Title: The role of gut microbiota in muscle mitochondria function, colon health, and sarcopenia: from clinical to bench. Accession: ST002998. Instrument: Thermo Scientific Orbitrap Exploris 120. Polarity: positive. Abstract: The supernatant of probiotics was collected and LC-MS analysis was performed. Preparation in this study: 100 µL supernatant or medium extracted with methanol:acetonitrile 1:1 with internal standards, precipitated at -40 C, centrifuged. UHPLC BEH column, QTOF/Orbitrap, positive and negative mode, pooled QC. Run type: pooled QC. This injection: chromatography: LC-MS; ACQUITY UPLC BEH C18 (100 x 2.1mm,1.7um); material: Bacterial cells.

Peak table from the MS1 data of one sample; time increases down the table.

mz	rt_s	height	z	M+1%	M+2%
945.5	280	4.4e5	1	60	-
589.8	280	6.5e6	1	21	-
590.3	280	3.8e6	-	-	-
483.2	280	3.7e6	1	13	-
203.1	280	3.5e6	1	8	-
483.7	280	1.8e6	-	-	-
411.2	280	1.8e6	1	13	-
436.2	280	1.7e6	-	-	-
706.2	280	1.5e6	1	31	-
950.9	280	1.0e6	1	58	-
951.4	280	9.9e5	1	31	-
411.7	280	9.3e5	-	-	-
686.7	280	8.1e5	-	-	-
436.7	280	7.4e5	-	-	-
872.4	280	6.0e5	1	59	-
871.4	280	5.7e5	-	-	-
456.2	280	5.6e5	-	-	-
691.8	280	5.1e5	-	-	-
871.9	280	5.0e5	1	38	-
507.3	280	5.0e5	-	-	-
1108.0	280	4.7e5	1	55	-
814.1	280	4.6e5	-	-	-
845.8	280	4.6e5	-	-	-
856.4	280	4.3e5	1	59	-
994.5	281	1.7e6	1	20	-
994.8	281	1.5e6	-	-	-
819.4	281	1.4e6	-	-	-
819.7	281	1.1e6	-	-	-
819.1	281	1.0e6	1	57	-
994.2	281	1.0e6	1	82	-
791.4	281	9.5e5	1	37	-
1058.9	281	9.0e5	1	43	-
791.9	281	8.2e5	-	-	-
687.0	281	7.5e5	-	-	-
1059.4	281	7.4e5	1	25	-
1054.0	281	6.6e5	-	-	-
1053.5	281	6.0e5	1	75	-
1104.0	281	5.1e5	1	33	-
692.3	281	4.6e5	-	-	-
687.3	281	4.4e5	-	-	-
880.4	282	3.7e6	1	52	-
880.9	282	3.1e6	1	23	-
564.3	282	8.7e5	-	-	-
748.8	282	5.1e5	-	-	-
387.7	282	4.5e5	-	-	-
1103.5	282	4.5e5	1	89	-
568.9	282	7.7e5	-	-	-
569.3	282	7.3e5	-	-	-
852.9	282	5.9e5	1	44	-
549.2	282	5.9e5	-	-	-
853.4	282	5.5e5	-	-	-
961.4	282	5.2e5	-	-	-
475.8	282	5.1e5	-	-	-
730.3	283	4.6e6	-	-	-
730.0	283	3.7e6	1	34	-
730.7	283	2.7e6	-	-	-
823.4	283	2.1e6	1	41	-
823.9	283	1.8e6	1	24	-
561.8	283	1.5e6	1	23	-
517.3	283	1.4e6	1	28	-
562.3	283	8.1e5	-	-	-
259.2	283	7.6e5	-	-	-
549.6	283	4.7e5	-	-	-
784.4	284	1.5e6	1	20	-
784.0	284	1.1e6	1	36	-
464.7	284	7.5e5	-	-	-
784.7	284	6.7e5	1	71	-
133.1	284	2.6e6	1	5	-
670.8	284	1.5e6	1	27	-
671.3	284	9.3e5	-	-	-
504.2	284	8.6e5	-	-	-
115.1	284	6.4e5	-	-	-
869.4	284	5.7e5	1	30	-
340.2	284	5.5e5	-	-	-
868.9	284	5.0e5	1	47	-
504.7	284	4.6e5	-	-	-
747.9	285	1.9e6	-	-	-
748.4	285	1.5e6	-	-	-
546.3	285	6.9e5	-	-	-
291.2	285	6.0e5	-	-	-
443.2	286	1.4e6	-	-	-
638.3	286	1.1e6	-	-	-
674.8	286	8.7e5	-	-	-
709.4	286	8.5e5	-	-	-
515.3	286	8.5e5	-	-	-
638.8	286	8.1e5	-	-	-
427.7	286	8.1e5	-	-	-
653.0	286	7.8e5	-	-	-
653.3	286	5.4e5	-	-	-
738.4	286	5.3e5	-	-	-
954.4	286	4.6e5	-	-	-
369.7	286	4.5e5	-	-	-
442.7	287	2.6e6	1	14	-
652.6	287	1.2e6	-	-	-
896.9	287	5.3e5	-	-	-
540.3	287	4.6e5	-	-	-
238.2	287	7.8e5	-	-	-
896.4	287	7.2e5	1	35	-
163.1	287	6.0e5	-	-	-
543.6	287	5.7e5	-	-	-
